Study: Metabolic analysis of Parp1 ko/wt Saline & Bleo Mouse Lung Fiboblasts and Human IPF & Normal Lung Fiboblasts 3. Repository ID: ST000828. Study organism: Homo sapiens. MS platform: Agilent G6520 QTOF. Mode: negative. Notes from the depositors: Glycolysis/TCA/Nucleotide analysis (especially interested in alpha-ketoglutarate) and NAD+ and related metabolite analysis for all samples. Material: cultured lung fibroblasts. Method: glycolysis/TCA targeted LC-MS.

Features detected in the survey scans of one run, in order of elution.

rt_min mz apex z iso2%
16.16 388.011 1.6e3 - -
16.16 127.050 7.2e2 - -
16.16 986.187 7.1e2 - -
16.18 254.076 3.0e3 - -
16.18 330.056 2.6e3 - -
16.18 1002.160 1.3e3 1 52
16.18 197.055 1.2e3 - -
16.18 679.103 1.2e3 - -
16.18 192.957 1.0e3 - -
16.18 1018.135 1.0e3 - -
16.18 697.077 8.0e2 - -
16.18 753.038 7.3e2 - -
16.20 711.051 2.1e3 - -
16.20 210.087 1.4e3 - -
16.20 691.974 1.2e3 - -
16.20 253.215 7.7e2 - -
16.20 753.033 7.2e2 - -
16.21 228.098 2.7e3 - -
16.21 675.094 1.9e3 - -
16.21 345.189 1.7e3 1 -
16.21 238.078 9.7e2 - -
16.21 155.082 9.4e2 - -
16.23 145.060 1.3e3 - -
16.23 153.066 1.0e3 - -
16.23 769.011 9.1e2 1 -
16.23 696.081 8.2e2 - -
16.23 328.217 7.9e2 - -
16.23 184.107 7.3e2 - -
16.25 689.069 2.8e3 1 29
16.25 366.021 2.0e3 - -
16.25 712.052 7.6e2 - -
16.25 402.986 7.5e2 - -
16.25 727.024 7.0e2 - -
16.26 417.962 2.7e3 1 58
16.26 381.993 1.1e3 - -
16.26 1176.234 1.0e3 1 -
16.26 461.944 1.0e3 - -
16.26 475.920 1.0e3 - -
16.26 380.004 7.7e2 - -
16.28 403.986 2.6e3 - -
